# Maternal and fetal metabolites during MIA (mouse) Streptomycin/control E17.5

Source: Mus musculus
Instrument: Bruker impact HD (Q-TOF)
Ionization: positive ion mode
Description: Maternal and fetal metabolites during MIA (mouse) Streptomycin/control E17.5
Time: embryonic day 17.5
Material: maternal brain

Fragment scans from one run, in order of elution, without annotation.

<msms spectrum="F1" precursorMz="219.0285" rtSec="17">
<mass_to_charge>104.108 114.066 115.049 156.875 160.998 219.027</mass_to_charge>
<h>16 9 15 9 19 100</h>
</msms>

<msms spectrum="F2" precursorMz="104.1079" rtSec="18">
<mass_to_charge>86.060 87.044 104.108</mass_to_charge>
<h>10 18 100</h>
</msms>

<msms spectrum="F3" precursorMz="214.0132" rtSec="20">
<mass_to_charge>85.028 122.971 131.040 143.994 146.017 151.089 165.007 178.880 181.983 197.047 198.071 214.014</mass_to_charge>
<h>7 4 4 2 4 3 3 3 4 4 2 100</h>
</msms>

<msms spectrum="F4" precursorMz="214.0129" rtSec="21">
<mass_to_charge>84.040 111.035 112.039 126.023 150.068 167.011 191.007 198.059 200.019 211.025 214.013</mass_to_charge>
<h>5 4 4 5 4 2 4 4 3 3 100</h>
</msms>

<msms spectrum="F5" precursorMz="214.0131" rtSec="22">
<mass_to_charge>76.042 120.013 123.925 146.997 153.935 156.068 165.007 168.929 169.046 170.015 170.066 177.038 196.117 214.011</mass_to_charge>
<h>7 13 3 11 3 5 4 7 5 5 6 5 9 100</h>
</msms>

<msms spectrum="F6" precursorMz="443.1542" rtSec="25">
<mass_to_charge>132.077 132.105 136.063 137.047 137.064 152.060 198.038 268.106 269.108 270.099</mass_to_charge>
<h>4 3 96 28 11 6 2 100 8 3</h>
</msms>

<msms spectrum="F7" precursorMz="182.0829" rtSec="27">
<mass_to_charge>76.041 97.969 107.073 112.074 113.963 115.968 115.983 119.049 123.044 123.131 124.049 125.002 131.978 136.076 137.082 140.950 141.960 143.014 147.045 157.978 158.976 159.971 165.056 165.079 166.064 170.016 173.006 182.082</mass_to_charge>
<h>4 12 3 3 9 3 3 11 18 2 5 4 6 100 2 2 10 2 11 4 4 42 50 7 4 5 4 62</h>
</msms>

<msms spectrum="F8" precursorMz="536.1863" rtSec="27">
<mass_to_charge>136.063 137.048 138.050 268.107 269.090 270.110 291.077</mass_to_charge>
<h>48 63 3 100 12 3 3</h>
</msms>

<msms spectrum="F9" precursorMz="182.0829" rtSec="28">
<mass_to_charge>81.033 97.968 113.964 118.939 119.050 121.056 123.044 124.020 124.051 125.006 127.000 128.945 131.974 132.033 134.958 136.077 137.059 140.961 141.961 147.049 147.072 150.059 159.930 159.971 160.975 165.055 177.987 182.083</mass_to_charge>
<h>3 5 11 3 14 3 22 3 2 4 4 3 7 5 3 100 3 2 15 11 3 2 3 39 3 84 5 74</h>
</msms>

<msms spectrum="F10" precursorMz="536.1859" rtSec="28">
<mass_to_charge>136.063 137.047 138.046 268.064 268.106 269.101</mass_to_charge>
<h>51 48 3 4 100 16</h>
</msms>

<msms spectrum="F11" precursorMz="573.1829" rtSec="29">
<mass_to_charge>119.036 136.063 137.047 138.049 268.106 269.092 270.087 348.076 428.048</mass_to_charge>
<h>3 67 100 5 79 23 2 3 2</h>
</msms>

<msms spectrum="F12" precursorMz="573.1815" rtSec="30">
<mass_to_charge>136.063 137.047 138.049 268.105 269.095 270.093 306.074 307.048 428.037</mass_to_charge>
<h>46 100 6 80 23 5 3 3 3</h>
</msms>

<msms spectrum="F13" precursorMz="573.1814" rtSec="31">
<mass_to_charge>119.037 136.063 137.047 138.049 152.057 175.096 193.007 268.039 268.106 269.092 270.094 306.960 307.046 428.043</mass_to_charge>
<h>2 67 97 10 5 2 2 4 100 40 8 4 3 5</h>
</msms>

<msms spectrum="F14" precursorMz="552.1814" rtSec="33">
<mass_to_charge>135.033 136.065 137.050 152.058 153.060 268.107 269.106 284.039 284.098 285.096 286.106 329.047</mass_to_charge>
<h>5 12 10 100 8 9 3 3 32 5 2 3</h>
</msms>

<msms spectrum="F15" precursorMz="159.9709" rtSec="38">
<mass_to_charge>100.074 113.964 115.979 132.084 132.962 138.023 141.960 143.075 145.032 147.972 159.973</mass_to_charge>
<h>8 49 8 9 7 9 30 5 17 6 100</h>
</msms>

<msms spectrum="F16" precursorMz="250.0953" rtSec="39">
<mass_to_charge>120.085 128.969 136.064 165.011 174.993 179.002 183.941 187.024 192.983 195.000 195.043 204.938 223.004 226.927 227.062 228.999 250.096</mass_to_charge>
<h>9 7 100 14 8 11 8 5 13 7 8 9 6 11 10 10 100</h>
</msms>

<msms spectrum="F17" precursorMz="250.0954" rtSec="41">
<mass_to_charge>98.983 119.041 120.083 126.025 136.064 137.070 142.942 166.867 201.125 204.075 206.016 209.983 211.170 225.996 231.030 234.947 240.053 244.952 250.096</mass_to_charge>
<h>6 7 7 6 82 5 11 10 8 9 5 6 8 6 7 8 9 5 100</h>
</msms>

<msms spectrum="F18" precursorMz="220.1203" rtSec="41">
<mass_to_charge>101.024 107.084 116.054 131.015 132.100 134.931 166.086 172.962 173.123 176.989 187.011 194.043 201.082 202.055 202.105 203.057 206.025 209.034 220.124</mass_to_charge>
<h>9 12 7 7 7 10 9 14 9 7 8 10 11 9 18 6 11 10 100</h>
</msms>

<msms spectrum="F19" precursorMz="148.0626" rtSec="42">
<mass_to_charge>84.055 90.949 102.058 107.039 118.104 121.013 128.985 130.048 130.088 130.968 131.028 131.053 131.089 132.011 148.062</mass_to_charge>
<h>11 8 23 8 7 10 7 21 22 7 6 6 8 10 100</h>
</msms>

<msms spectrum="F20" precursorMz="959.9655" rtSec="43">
<mass_to_charge>120.084 157.084 248.980 307.054 376.803 480.130 511.981 515.974 544.946 561.456 613.762 632.059 645.432 649.382 657.027 666.208 686.067 713.896 733.800 738.045 847.266 876.409 884.995 903.849 940.966 957.955 958.001 959.977</mass_to_charge>
<h>6 7 7 7 6 7 9 8 8 6 9 8 9 7 10 8 7 7 9 7 7 8 8 7 7 11 11 100</h>
</msms>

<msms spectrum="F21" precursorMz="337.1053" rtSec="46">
<mass_to_charge>95.086 130.998 135.003 156.970 162.087 167.004 178.017 200.040 219.057 222.853 231.019 265.899 268.967 280.975 291.128 302.999 318.106 335.266 337.104</mass_to_charge>
<h>8 9 9 12 13 13 14 6 10 7 10 8 8 8 8 8 9 8 100</h>
</msms>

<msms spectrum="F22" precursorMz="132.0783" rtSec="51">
<mass_to_charge>84.962 90.058 113.965 120.029 122.035 128.025 129.037 132.078</mass_to_charge>
<h>8 10 6 11 4 6 5 100</h>
</msms>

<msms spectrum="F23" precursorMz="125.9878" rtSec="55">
<mass_to_charge>79.007 79.047 84.961 97.026 100.992 102.970 110.981 115.034 116.005 124.031 125.990</mass_to_charge>
<h>15 4 100 11 12 37 9 10 7 19 16</h>
</msms>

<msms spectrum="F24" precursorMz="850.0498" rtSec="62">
<mass_to_charge>97.030 152.066 160.026 161.036 245.932 246.918 249.904 252.075 272.900 319.938 327.980 449.970 475.903 517.888 523.937 535.295 543.961 620.499 626.709 655.976 658.819 675.979 714.951 807.925 808.005 808.999 809.991 810.241</mass_to_charge>
<h>6 7 6 8 8 13 5 7 7 8 6 9 6 6 5 6 7 7 6 6 6 11 6 17 100 23 8 7</h>
</msms>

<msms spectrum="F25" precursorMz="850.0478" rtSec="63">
<mass_to_charge>136.066 149.971 151.993 164.939 175.980 185.952 207.021 212.913 230.927 245.936 246.917 247.931 295.941 330.968 373.894 402.831 431.949 511.143 543.976 611.520 642.430 675.987 677.896 703.900 805.860 807.998 808.994 850.038</mass_to_charge>
<h>6 9 5 6 5 5 7 6 6 9 6 6 6 8 6 7 9 6 7 8 6 10 8 14 7 100 21 15</h>
</msms>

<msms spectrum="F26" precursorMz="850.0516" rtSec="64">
<mass_to_charge>136.066 175.988 194.006 256.968 317.940 357.949 412.879 441.860 451.878 531.953 543.961 563.973 581.992 607.215 632.109 632.303 635.973 655.985 675.984 677.963 693.990 712.857 807.795 807.999 809.001 809.980 846.901 850.046</mass_to_charge>
<h>9 9 9 8 16 8 8 13 9 8 24 7 8 9 9 10 10 7 14 8 8 8 10 100 32 9 8 29</h>
</msms>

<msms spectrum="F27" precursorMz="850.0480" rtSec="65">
<mass_to_charge>146.966 232.955 233.071 256.965 359.950 411.868 419.984 445.042 481.319 484.071 502.266 503.205 523.961 528.594 563.974 572.868 594.014 675.972 723.080 747.910 767.676 787.984 806.942 807.049 808.005 809.008 809.984 850.044</mass_to_charge>
<h>5 6 6 5 6 5 5 8 6 6 7 5 9 6 13 6 6 6 5 7 5 8 7 6 100 28 5 72</h>
</msms>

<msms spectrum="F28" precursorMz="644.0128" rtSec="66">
<mass_to_charge>146.167 154.069 232.088 252.916 292.957 328.908 344.960 356.020 387.248 414.806 415.923 443.216 457.836 469.429 473.945 479.133 479.964 491.527 491.949 500.687 520.432 542.726 559.906 562.443 562.495 586.997 598.996 644.014</mass_to_charge>
<h>13 11 14 7 12 10 11 7 11 8 5 7 8 10 8 12 8 12 7 8 13 11 9 8 16 18 14 100</h>
</msms>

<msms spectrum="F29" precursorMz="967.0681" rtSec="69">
<mass_to_charge>137.059 155.028 156.062 158.020 175.992 256.962 277.919 431.464 451.966 501.806 538.162 544.819 565.953 570.509 623.868 665.418 694.674 731.852 766.210 769.747 771.781 776.971 789.979 828.813 921.299 921.912 922.013 923.017</mass_to_charge>
<h>9 5 7 6 5 6 5 6 5 8 6 6 8 6 5 7 5 9 7 6 6 6 13 5 7 11 100 25</h>
</msms>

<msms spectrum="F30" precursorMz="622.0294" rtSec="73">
<mass_to_charge>188.961 212.908 227.925 242.933 243.885 244.928 245.937 246.930 248.915 269.937 289.946 290.925 308.874 326.894 331.959 354.925 393.974 411.981 413.974 434.951 443.889 475.994 477.995 492.979 495.008 540.003 558.019 622.029</mass_to_charge>
<h>2 2 1 1 1 2 2 3 2 4 2 1 2 2 3 1 4 2 4 1 1 5 2 1 2 11 5 100</h>
</msms>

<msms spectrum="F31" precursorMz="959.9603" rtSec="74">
<mass_to_charge>177.005 337.103 346.905 354.329 407.936 441.336 527.457 568.022 575.377 635.892 643.767 732.913 749.941 769.971 771.850 776.356 777.901 778.483 789.919 789.994 793.801 799.977 816.782 827.895 922.008 957.961 958.098 959.958</mass_to_charge>
<h>15 8 8 13 11 11 9 8 10 9 11 8 8 9 10 12 10 13 11 19 9 12 11 11 25 11 10 100</h>
</msms>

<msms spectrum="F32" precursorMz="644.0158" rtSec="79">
<mass_to_charge>136.064 212.017 232.085 252.050 252.076 285.027 303.945 307.038 330.845 337.041 380.011 381.903 402.014 424.354 425.930 434.891 457.991 490.678 494.382 499.128 502.176 516.610 518.010 518.953 520.895 543.069 582.999 644.012</mass_to_charge>
<h>13 13 12 10 11 11 8 8 9 8 11 11 14 10 24 11 17 21 15 13 11 17 12 18 10 16 9 100</h>
</msms>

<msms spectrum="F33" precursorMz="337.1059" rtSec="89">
<mass_to_charge>140.986 149.132 213.085 230.019 237.996 251.990 256.943 259.019 273.947 275.110 281.021 282.025 298.972 314.970 317.208 335.246 337.109</mass_to_charge>
<h>14 10 10 14 14 16 18 11 23 7 12 12 19 19 11 7 100</h>
</msms>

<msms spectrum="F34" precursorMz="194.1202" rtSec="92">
<mass_to_charge>86.099 100.988 106.880 109.958 116.965 128.071 133.026 135.033 146.016 146.934 146.969 148.980 163.045 164.986 165.008 170.999 171.041 179.074 183.038 183.963 185.011 188.924 194.121</mass_to_charge>
<h>10 6 9 4 16 4 10 8 9 5 6 10 9 18 4 5 8 9 7 7 9 7 100</h>
</msms>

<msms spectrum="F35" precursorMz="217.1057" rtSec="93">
<mass_to_charge>84.048 129.101 130.054 130.959 142.091 143.090 147.999 148.063 149.011 155.979 170.032 170.083 174.990 185.032 185.980 186.096 193.004 195.026 200.088 200.138 217.104</mass_to_charge>
<h>13 12 8 16 11 11 9 9 12 10 12 7 7 7 10 11 26 6 18 10 100</h>
</msms>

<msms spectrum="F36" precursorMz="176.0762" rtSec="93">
<mass_to_charge>87.027 94.063 113.045 116.019 130.069 134.044 135.047 141.088 145.012 145.135 146.999 147.087 150.017 158.040 159.049 160.051 164.118 165.015 165.950 176.073</mass_to_charge>
<h>18 5 10 5 33 7 5 3 3 5 5 5 3 7 26 3 4 5 2 100</h>
</msms>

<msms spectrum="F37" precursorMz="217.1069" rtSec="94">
<mass_to_charge>83.048 87.954 90.054 119.000 130.054 138.058 142.085 145.105 146.028 148.068 155.072 165.010 167.112 172.899 173.021 179.059 184.057 189.998 190.143 193.008 204.046 205.878 209.806 211.021 217.106</mass_to_charge>
<h>6 6 6 4 11 6 5 4 4 5 4 3 3 5 2 5 7 5 6 5 3 3 6 8 100</h>
</msms>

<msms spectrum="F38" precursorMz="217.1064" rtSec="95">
<mass_to_charge>90.058 130.053 169.000 171.024 172.956 174.957 183.018 185.101 186.064 188.038 191.021 192.212 193.006 202.093 211.133 217.107</mass_to_charge>
<h>3 11 3 4 3 3 2 4 3 3 3 3 5 3 4 100</h>
</msms>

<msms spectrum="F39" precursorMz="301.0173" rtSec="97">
<mass_to_charge>101.071 134.048 136.060 144.021 155.124 156.127 158.062 163.045 174.022 185.085 185.172 186.090 187.110 200.106 204.038 206.029 219.041 221.061 222.072 223.060 231.115 239.192 275.988 277.192 291.134 299.111 299.160 301.015</mass_to_charge>
<h>5 5 7 6 9 5 5 6 7 33 7 39 5 5 5 7 7 100 8 6 5 5 6 6 5 6 7 23</h>
</msms>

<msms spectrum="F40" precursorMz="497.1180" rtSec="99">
<mass_to_charge>84.047 84.081 129.103 130.051 136.064 137.065 142.086 146.063 159.063 177.036 184.101 186.122 204.055 211.070 227.066 231.047 232.049 250.101 293.101 348.034 348.072 428.038 429.042 437.151 438.161 464.131 494.250 497.120</mass_to_charge>
<h>6 4 9 10 99 12 6 5 5 22 6 8 4 5 7 9 7 4 15 8 44 59 18 14 7 10 5 100</h>
</msms>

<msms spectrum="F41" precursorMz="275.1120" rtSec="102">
<mass_to_charge>84.081 85.029 92.871 110.074 130.029 130.050 132.017 132.107 149.055 155.073 157.092 162.024 162.112 173.083 181.046 184.012 187.062 189.044 191.054 196.027 199.002 211.986 231.147 256.110 259.242 260.806 271.166 275.111</mass_to_charge>
<h>7 7 8 6 6 15 7 6 13 13 7 10 9 12 6 9 7 10 10 8 8 6 7 6 6 12 9 100</h>
</msms>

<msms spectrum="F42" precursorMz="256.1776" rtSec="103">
<mass_to_charge>86.093 89.060 97.029 103.057 107.060 110.069 121.101 125.063 129.103 130.046 133.073 133.087 136.077 157.105 171.045 171.118 172.108 177.113 178.139 196.149 212.062 213.180 214.179 239.149 242.209 243.067 247.165 249.158</mass_to_charge>
<h>5 9 6 5 4 5 6 5 4 6 11 10 4 4 6 5 6 7 4 5 6 8 7 100 4 6 6 5</h>
</msms>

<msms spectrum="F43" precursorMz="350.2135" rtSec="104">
<mass_to_charge>86.097 88.038 112.090 132.012 136.064 155.117 183.112 200.141 201.120 213.140 216.132 228.137 230.149 237.147 254.175 255.149 272.126 272.177 273.173 298.194 307.160 312.179 321.677 329.188 333.184 348.127 348.158 350.211</mass_to_charge>
<h>36 27 17 18 38 19 21 100 12 12 16 45 12 13 14 14 13 40 14 14 12 18 11 13 22 16 21 36</h>
</msms>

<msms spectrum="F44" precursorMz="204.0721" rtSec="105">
<mass_to_charge>103.051 112.033 112.113 130.085 131.052 133.087 141.038 142.063 146.065 158.064 159.073 159.093 160.101 166.812 175.043 176.015 176.074 181.020 186.066 186.075 187.049 188.071 200.974 204.070</mass_to_charge>
<h>10 8 13 10 8 9 15 16 54 10 17 9 10 5 17 6 12 15 32 41 17 67 12 100</h>
</msms>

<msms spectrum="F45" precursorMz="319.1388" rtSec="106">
<mass_to_charge>85.087 86.101 120.080 123.068 136.081 156.068 157.137 173.137 174.065 179.081 180.036 198.132 199.080 201.122 209.089 217.104 225.066 226.170 228.120 229.041 262.819 272.188 282.195 304.304 309.175 317.095 317.220 319.138</mass_to_charge>
<h>1 2 1 1 1 1 1 1 2 1 1 2 2 2 1 2 1 1 2 2 1 2 2 2 3 3 1 100</h>
</msms>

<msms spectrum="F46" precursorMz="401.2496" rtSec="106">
<mass_to_charge>86.060 86.095 110.071 114.050 120.082 129.104 130.047 136.081 143.080 172.104 197.126 201.126 203.080 211.152 214.121 218.107 227.114 318.201 347.204 355.231 358.231 361.676 372.387 397.726 398.752 399.041 399.228 401.245</mass_to_charge>
<h>28 18 14 16 19 17 26 32 20 14 18 18 17 15 14 14 15 14 16 14 18 17 16 18 18 31 17 100</h>
</msms>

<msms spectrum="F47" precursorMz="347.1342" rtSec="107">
<mass_to_charge>76.042 84.079 86.098 110.073 129.106 130.052 142.035 166.092 169.033 170.083 174.086 177.035 179.045 200.136 239.845 240.138 268.173 290.700 292.231 299.108 310.077 326.886 332.153 335.031 339.700 339.926 345.087 347.132</mass_to_charge>
<h>3 4 15 8 9 6 4 18 4 14 3 4 3 4 5 5 5 4 5 5 3 4 4 4 6 3 5 100</h>
</msms>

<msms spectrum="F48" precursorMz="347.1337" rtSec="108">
<mass_to_charge>86.098 102.057 116.072 129.073 129.105 130.052 132.011 161.095 170.083 211.096 212.104 215.111 215.133 231.132 261.133 268.099 274.068 287.042 304.156 312.186 320.161 328.122 328.204 333.976 339.696 340.132 345.081 347.134</mass_to_charge>
<h>25 12 10 9 21 8 15 8 26 8 9 8 11 10 9 9 9 10 9 9 9 14 10 10 16 9 10 100</h>
</msms>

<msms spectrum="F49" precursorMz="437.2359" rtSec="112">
<mass_to_charge>86.097 88.041 90.058 110.075 129.067 129.098 130.052 149.110 151.114 182.081 184.102 209.103 223.115 226.115 229.118 230.826 235.118 245.084 318.696 357.222 364.658 373.207 409.235 433.232 434.459 435.183 435.249 437.232</mass_to_charge>
<h>25 10 24 31 14 11 14 12 11 19 13 11 10 11 11 12 17 11 14 19 14 24 15 12 20 18 13 100</h>
</msms>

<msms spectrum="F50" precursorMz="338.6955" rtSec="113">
<mass_to_charge>76.024 90.056 128.068 129.068 129.107 145.105 152.126 161.034 171.115 177.065 177.115 178.100 181.050 206.941 232.045 253.068 254.109 262.057 272.831 285.129 288.137 300.088 310.957 322.128 324.171 332.122 337.106 338.694</mass_to_charge>
<h>8 6 7 13 12 7 11 7 9 10 7 7 7 7 7 8 7 7 7 7 8 8 11 8 11 10 50 100</h>
</msms>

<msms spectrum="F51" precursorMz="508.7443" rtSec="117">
<mass_to_charge>84.080 86.099 102.060 104.054 119.052 120.081 129.104 136.079 146.065 147.075 148.066 219.139 240.130 266.142 276.155 283.144 292.172 368.172 405.221 414.195 451.436 502.254 506.069 506.255 506.295 506.606 506.954 508.744</mass_to_charge>
<h>8 4 4 3 2 3 14 4 3 4 3 3 4 2 6 5 3 2 3 3 2 3 2 2 6 4 3 100</h>
</msms>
